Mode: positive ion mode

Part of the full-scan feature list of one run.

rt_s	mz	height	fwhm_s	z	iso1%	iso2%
266	237.063	3.6e2	3	1	18	12
267	160.073	3.3e2	5	1	14	-
273	207.133	2.3e2	3	1	16	-
276	579.142	2.1e3	4	1	33	9
276	433.094	1.1e3	3	1	26	-
276	434.098	2.5e2	4	-	-	-
288	441.119	1.4e2	4	-	-	-
292	527.151	1.5e2	3	1	34	-
292	1385.197	1.4e2	4	1	61	31
292	207.046	1.6e3	3	-	-	-
292	1075.106	8.7e2	3	1	53	32
292	735.048	6.8e2	4	1	35	27
292	208.067	5.5e2	4	1	21	-
292	1415.171	4.5e2	3	1	69	37
292	698.158	4.5e2	3	1	35	-
292	1045.145	4.3e2	4	1	55	17
292	341.074	4.0e2	4	1	20	-
292	1074.102	3.4e2	4	-	-	-
292	323.065	3.1e2	3	1	17	-
292	225.071	3.1e2	4	1	14	-
292	175.035	2.7e2	5	1	14	-
292	207.476	2.5e2	3	-	-	-
292	703.113	2.2e2	3	1	39	-
292	512.184	1.7e2	4	1	33	-
292	392.029	1.6e2	4	-	-	-
292	517.111	1.5e2	4	-	-	-
293	647.093	1.4e3	4	1	37	11
293	340.064	7.6e2	3	-	-	-
293	705.092	3.1e2	4	-	-	-
293	325.046	2.4e2	9	1	25	-
293	679.117	1.8e2	3	1	50	-
294	436.162	4.3e2	4	1	26	-
294	813.112	1.5e2	4	1	51	39
294	450.180	1.4e2	4	-	-	-
295	441.118	2.8e2	4	-	-	-
297	379.025	1.7e2	5	-	-	-
297	207.051	1.4e3	5	-	-	-
297	735.047	7.0e2	3	-	-	-
297	734.042	3.7e2	3	-	-	-
297	705.090	3.6e2	4	1	32	-
297	341.074	3.0e2	4	-	-	-
297	325.043	2.2e2	4	-	-	-
297	436.011	2.0e2	5	-	-	-
297	698.157	1.7e2	4	1	45	-
297	379.033	1.6e2	3	-	-	-
297	365.031	1.6e2	8	-	-	-
297	363.056	1.5e2	4	-	-	-
298	358.099	6.0e2	4	1	23	-
298	435.007	3.7e2	5	-	-	-
325	465.076	1.4e2	5	1	24	-
341	202.122	1.5e2	5	1	16	-
344	369.104	1.8e2	6	1	18	-
354	236.107	5.2e2	6	1	14	10
354	398.152	2.8e2	6	-	-	-
354	451.061	2.1e2	7	1	28	20
354	532.021	1.5e2	6	1	23	53
494	158.958	2.9e2	367	-	-	-
535	387.159	1.7e3	13	1	30	-
535	404.189	3.9e2	5	1	29	-
535	790.342	2.3e2	5	1	51	-
535	105.068	2.2e2	10	-	-	-
536	418.204	3.5e2	33	1	30	-
536	790.333	2.1e2	5	1	56	-
536	474.227	1.7e2	9	1	31	-
536	267.114	1.5e2	6	1	23	-
536	432.218	1.4e2	14	1	27	-
536	121.062	1.4e2	10	1	14	-
698	158.960	1.4e2	17	-	-	-
737	484.363	1.5e2	42	-	-	-
843	614.456	1.6e2	49	-	-	-
872	452.395	1.5e2	56	-	-	-
896	482.427	1.8e2	4	-	-	-
897	282.269	2.9e2	14	-	-	-
902	620.233	4.2e2	11	-	-	-
904	622.244	4.9e2	11	1	26	-
906	621.239	1.3e3	11	-	-	-
907	466.416	1.7e2	45	-	-	-
910	468.433	1.6e2	6	1	49	-
910	504.432	1.4e2	7	-	-	-
911	480.431	2.1e2	91	-	-	-
912	468.428	2.0e2	35	1	40	-
912	614.467	1.5e2	27	-	-	-
912	243.879	1.4e2	6	-	-	-
913	494.448	2.4e2	84	-	-	-
914	506.447	2.3e2	87	-	-	-
914	141.981	1.5e2	44	-	-	-
915	111.014	9.2e2	135	-	-	-
916	139.986	3.1e2	56	-	-	-
916	532.461	1.8e2	26	-	-	-
916	528.395	1.4e2	12	-	-	-
917	184.982	2.8e2	76	-	-	-
917	518.447	1.6e2	22	-	-	-
917	512.490	1.4e2	18	-	-	-
918	492.433	1.8e2	39	-	-	-
918	100.506	2.8e2	51	-	-	-
919	593.247	3.2e2	10	1	45	-
921	468.423	1.8e2	4	-	-	-
923	570.446	1.6e2	14	-	-	-
924	111.520	1.9e2	55	-	-	-
924	112.013	5.2e2	61	-	-	-
924	532.457	1.7e2	6	-	-	-
924	243.879	1.5e2	38	-	-	-
925	482.444	2.5e2	26	-	-	-
925	524.491	2.1e2	22	-	-	-
925	182.960	1.6e2	94	-	-	-
926	572.459	1.8e2	5	-	-	-
926	468.431	1.5e2	5	1	49	-
926	186.977	1.4e2	64	-	-	-
928	508.463	2.8e2	78	-	-	-
928	143.959	1.7e2	59	-	-	-
929	482.442	2.3e2	12	-	-	-
929	528.397	1.6e2	13	-	-	-
930	484.361	1.4e2	10	-	-	-
932	466.410	1.5e2	14	-	-	-
932	496.459	2.7e2	70	-	-	-
932	614.487	1.8e2	9	-	-	-
932	523.478	1.5e2	25	-	-	-
933	521.461	1.4e2	67	-	-	-
933	512.489	1.7e2	13	-	-	-
934	520.461	2.5e2	96	-	-	-
934	468.424	1.9e2	9	-	-	-
935	512.494	1.7e2	18	-	-	-
936	484.464	1.4e2	40	-	-	-
937	510.476	2.9e2	81	-	-	-
937	518.445	1.6e2	34	-	-	-
937	528.403	1.6e2	4	-	-	-
937	572.457	2.1e2	4	-	-	-
937	525.494	1.5e2	47	-	-	-
938	549.494	1.4e2	16	-	-	-
939	338.330	1.7e2	9	-	-	-
939	586.490	1.6e2	6	-	-	-
940	563.509	1.4e2	7	-	-	-
942	594.563	1.4e2	17	-	-	-
942	466.406	1.4e2	13	-	-	-
942	539.509	1.4e2	28	-	-	-
943	570.447	1.9e2	27	-	-	-
944	523.479	1.6e2	13	-	-	-
944	498.478	1.7e2	38	-	-	-
945	536.491	3.1e2	67	-	-	-
945	523.472	1.7e2	11	-	-	-
946	454.381	1.8e2	5	-	-	-
946	604.551	1.7e2	5	-	-	-
946	620.576	1.5e2	41	-	-	-
946	600.504	1.8e2	15	-	-	-
946	542.424	1.4e2	12	-	-	-
947	538.505	3.0e2	77	-	-	-
947	552.522	2.9e2	33	-	-	-
947	554.529	2.1e2	19	-	-	-
947	551.505	1.8e2	57	-	-	-
947	549.490	1.6e2	11	-	-	-
947	535.475	1.6e2	39	-	-	-
947	556.442	1.5e2	13	-	-	-
947	591.522	1.4e2	7	-	-	-
947	482.424	2.6e2	4	-	-	-
947	492.432	1.6e2	24	-	-	-
947	563.505	1.6e2	13	-	-	-
948	395.204	1.9e2	10	1	34	60
948	580.547	1.9e2	33	1	51	-
948	526.409	1.7e2	4	-	-	-
948	534.474	2.6e2	157	-	-	-
948	604.544	1.7e2	5	-	-	-
948	537.491	1.7e2	54	-	-	-
949	550.506	3.1e2	84	-	-	-
949	548.489	2.7e2	105	-	-	-
949	546.474	2.1e2	94	-	-	-
949	574.503	2.1e2	56	-	-	-
949	512.492	1.8e2	43	-	-	-
949	562.504	2.8e2	82	-	-	-
949	560.490	2.1e2	70	-	-	-
949	540.519	2.0e2	64	-	-	-
949	586.500	1.5e2	13	-	-	-
950	579.534	1.6e2	40	-	-	-
950	522.476	3.0e2	72	-	-	-
950	482.441	1.8e2	7	-	-	-
950	408.912	1.7e2	9	-	-	-
951	560.485	2.0e2	5	1	59	-
951	454.378	1.7e2	4	-	-	-
952	590.534	2.5e2	50	-	-	-
952	572.457	2.4e2	12	-	-	-
952	588.519	2.0e2	31	-	-	-
952	526.507	1.9e2	40	-	-	-
953	531.392	3.0e2	9	-	-	-
953	524.489	2.8e2	46	1	47	-
953	565.523	1.6e2	36	-	-	-
953	440.346	2.3e2	27	-	-	-
953	554.534	2.1e2	40	-	-	-
954	539.505	1.5e2	14	-	-	-
954	608.574	1.7e2	22	-	-	-
954	553.523	1.5e2	30	-	-	-
955	509.461	1.4e2	71	-	-	-
956	454.377	1.9e2	4	-	-	-
956	564.519	3.3e2	92	-	-	-
956	576.518	2.6e2	73	-	-	-
956	568.549	2.0e2	22	-	-	-
956	518.442	1.4e2	37	-	-	-
957	284.285	2.1e2	8	-	-	-
957	602.532	1.8e2	45	-	-	-
958	552.519	3.1e2	41	-	-	-
958	616.541	1.5e2	6	-	-	-
959	531.398	1.8e2	3	-	-	-
959	558.471	1.5e2	18	-	-	-
959	616.546	1.5e2	35	-	-	-
959	556.433	1.5e2	10	-	-	-
960	578.533	3.0e2	125	-	-	-
960	310.296	9.0e2	8	1	28	-
961	614.491	2.3e2	8	1	59	-
961	565.519	1.7e2	11	-	-	-
961	532.451	1.7e2	34	-	-	-
963	311.304	2.6e2	8	1	19	-
963	572.449	2.2e2	7	-	-	-
964	482.418	2.4e2	12	-	-	-
964	508.455	2.2e2	3	-	-	-
964	563.502	1.4e2	22	-	-	-
965	570.445	2.0e2	17	-	-	-
965	577.518	1.5e2	51	-	-	-
965	535.471	1.5e2	16	-	-	-
965	566.534	2.7e2	69	-	-	-
965	634.590	1.4e2	40	-	-	-
966	620.574	1.7e2	45	-	-	-
966	616.541	1.6e2	16	-	-	-
967	606.563	2.1e2	58	-	-	-
968	454.375	1.8e2	3	-	-	-
968	492.426	1.5e2	14	-	-	-
970	336.311	3.2e2	6	1	29	-
970	596.572	1.4e2	25	1	41	-
971	604.545	2.2e2	66	-	-	-
971	716.528	1.5e2	13	1	50	-
971	528.394	2.3e2	46	-	-	-
971	523.471	1.4e2	22	-	-	-
972	622.590	1.4e2	10	-	-	-
972	568.546	1.8e2	28	-	-	-
973	632.574	1.5e2	31	-	-	-
973	537.482	1.5e2	11	-	-	-
973	588.516	1.8e2	27	-	-	-
974	496.451	2.0e2	9	-	-	-
974	482.410	2.2e2	17	-	-	-
975	574.491	1.8e2	6	-	-	-
975	572.444	2.2e2	9	-	-	-
976	590.533	2.2e2	12	-	-	-
976	628.166	2.1e2	5	-	-	-
976	600.485	1.6e2	8	-	-	-
976	468.395	1.7e2	5	-	-	-
976	697.406	1.4e2	6	1	57	-
977	496.460	1.5e2	12	-	-	-
977	454.361	1.5e2	4	-	-	-
978	606.251	1.7e3	6	-	-	-
978	608.570	2.0e2	5	-	-	-
979	607.244	7.0e3	3	-	-	-
979	608.266	3.6e3	5	1	26	-
979	1212.493	3.1e2	5	-	-	-
979	639.251	3.0e2	5	1	50	-
979	629.239	2.4e2	4	1	49	-
979	607.556	1.9e2	9	-	-	-
979	623.255	1.5e2	4	-	-	-
979	1213.506	8.3e2	4	1	76	31
979	655.243	3.2e2	5	1	44	22
979	1212.501	2.8e2	4	-	-	-
980	606.556	2.0e2	14	-	-	-
982	582.562	1.5e2	34	1	37	-
982	622.585	1.4e2	13	-	-	-
982	560.483	1.4e2	10	-	-	-
983	876.614	1.6e2	8	1	58	26
984	496.454	1.6e2	12	1	53	-
985	832.590	2.1e2	8	1	59	29
985	602.533	1.5e2	6	-	-	-
985	510.470	1.7e2	28	-	-	-
986	101.067	4.3e2	125	-	-	-
986	793.528	1.7e2	9	-	-	-
986	788.567	3.0e2	9	1	50	-
986	528.393	2.3e2	12	-	-	-
987	616.546	1.5e2	19	-	-	-
988	789.566	1.6e2	8	1	61	-
988	498.380	1.4e2	8	-	-	-
988	572.436	2.2e2	9	-	-	-
989	744.544	3.8e2	8	1	46	31
990	700.524	4.5e2	8	1	48	-
990	749.506	1.5e2	8	-	-	-
990	447.302	2.4e2	3	-	-	-
990	614.480	2.3e2	13	-	-	-
990	606.561	2.0e2	15	-	-	-
990	588.508	1.6e2	7	-	-	-
990	579.521	1.5e2	3	-	-	-
991	554.530	1.8e2	24	-	-	-
991	705.482	1.5e2	7	1	43	-
992	656.502	4.5e2	8	1	49	-
992	590.530	1.9e2	17	-	-	-
992	508.458	1.7e2	21	-	-	-
992	602.522	1.6e2	9	-	-	-
992	468.388	1.5e2	7	-	-	-
992	628.515	1.4e2	3	-	-	-
993	612.477	4.8e2	6	-	-	-
993	618.561	1.7e2	24	-	-	-
993	574.499	1.5e2	4	-	-	-
994	586.466	1.5e2	5	-	-	-
994	624.169	2.1e2	9	-	-	-
994	573.420	1.7e2	4	-	-	-
994	658.479	1.4e2	2	-	-	-
995	610.154	1.4e3	9	1	62	46
995	613.482	2.2e2	11	-	-	-
995	528.389	2.1e2	3	-	-	-
995	617.439	1.5e2	6	-	-	-
995	625.173	1.4e2	8	-	-	-
995	468.364	1.4e2	4	-	-	-
995	524.449	3.8e2	4	-	-	-
995	568.453	3.7e2	7	1	52	-
996	482.400	1.9e2	8	-	-	-
997	538.485	2.3e2	5	-	-	-
997	525.447	1.9e2	7	-	-	-
997	622.590	1.4e2	8	1	57	-
998	480.411	2.2e2	15	-	-	-
998	529.397	2.1e2	38	-	-	-
998	658.487	1.4e2	3	-	-	-
998	485.363	2.0e2	45	1	42	-
998	494.433	1.5e2	20	-	-	-
999	615.490	1.4e2	4	-	-	-
999	496.450	1.4e2	9	-	-	-
999	396.318	1.4e2	55	-	-	-
1000	391.262	1.8e3	4	-	-	-
1000	392.272	6.3e2	4	-	-	-
1000	413.248	5.3e2	4	1	29	-
1000	149.019	4.7e2	4	1	10	-
1000	803.504	2.9e2	3	1	56	21
1000	279.149	2.6e2	4	1	19	-
1001	393.285	2.4e2	6	-	-	-
1001	508.451	1.5e2	6	-	-	-
1002	371.296	2.6e2	5	1	31	-
1003	572.420	1.7e2	4	-	-	-
1004	602.525	1.5e2	13	-	-	-
1005	552.510	1.8e2	4	-	-	-
1007	496.457	1.4e2	6	-	-	-
1007	482.404	2.2e2	8	-	-	-
1007	401.271	1.7e2	73	-	-	-
1007	586.471	1.5e2	7	-	-	-
1007	588.513	1.5e2	17	-	-	-
1007	556.426	1.5e2	18	-	-	-
1008	562.502	1.9e2	13	-	-	-
1008	615.480	1.4e2	4	-	-	-
1008	572.441	2.1e2	10	-	-	-
1008	571.445	1.4e2	15	-	-	-
1009	628.512	1.4e2	5	-	-	-
1010	658.490	2.2e2	8	-	-	-
1010	552.515	2.2e2	16	-	-	-
1010	520.456	1.4e2	8	-	-	-
1011	524.486	1.7e2	6	-	-	-
1011	579.515	1.5e2	5	-	-	-
1011	536.139	1.1e3	6	1	56	42
1012	582.563	1.5e2	16	-	-	-
1013	566.526	2.0e2	6	-	-	-
1013	574.496	1.5e2	21	-	-	-
1013	632.576	1.7e2	26	-	-	-
1014	628.509	1.4e2	4	-	-	-
1015	468.386	1.6e2	5	-	-	-
1017	585.428	2.1e2	2	-	-	-
1017	778.506	1.7e2	3	1	54	-
1017	658.473	1.5e2	3	-	-	-
1017	764.489	7.9e2	3	1	56	19
1017	769.445	4.3e2	4	1	47	-
1017	636.590	1.5e2	5	-	-	-
1017	410.334	1.5e2	11	-	-	-
1018	563.468	2.3e2	8	-	-	-
1018	482.401	2.0e2	6	-	-	-
1018	604.535	2.0e2	5	-	-	-
1018	656.524	1.6e2	4	-	-	-
1019	606.561	2.4e2	24	-	-	-
1019	702.182	1.9e2	4	-	-	-
1019	551.497	1.4e2	5	-	-	-
1020	338.303	2.5e3	3	-	-	-
1020	675.640	1.8e3	4	1	53	16
1020	339.326	1.7e3	3	-	-	-
1020	338.858	6.7e2	3	-	-	-
1020	228.188	3.6e2	5	-	-	-
1020	340.346	2.8e2	4	-	-	-
1020	321.304	2.4e2	5	-	-	-
1020	338.613	1.9e2	3	-	-	-
1020	605.535	1.4e2	4	-	-	-
1022	454.379	2.7e2	5	-	-	-
1022	510.469	1.9e2	14	1	49	-
1022	656.534	1.8e2	12	-	-	-
1022	573.439	1.7e2	5	-	-	-
1022	482.381	1.7e2	3	-	-	-
1022	628.516	1.6e2	3	-	-	-
1022	540.515	1.6e2	23	-	-	-
1022	650.621	1.5e2	13	-	-	-
1022	633.558	1.5e2	9	-	-	-
1022	670.554	1.5e2	7	-	-	-
1022	523.465	1.5e2	16	-	-	-
1022	521.455	1.4e2	33	-	-	-
1022	312.315	1.4e2	4	-	-	-
1022	606.557	2.6e2	46	-	-	-
1022	524.483	2.3e2	40	1	54	-
1022	562.503	2.2e2	6	-	-	-
1022	600.482	2.0e2	13	-	-	-
1022	549.480	1.6e2	21	-	-	-
1023	614.483	2.8e2	37	1	58	-
1023	570.440	2.3e2	67	-	-	-
1023	546.468	1.6e2	35	-	-	-
1023	556.430	1.6e2	11	-	-	-
1023	535.463	1.4e2	21	-	-	-
1023	592.546	2.7e2	102	-	-	-
1023	440.343	2.7e2	97	-	-	-
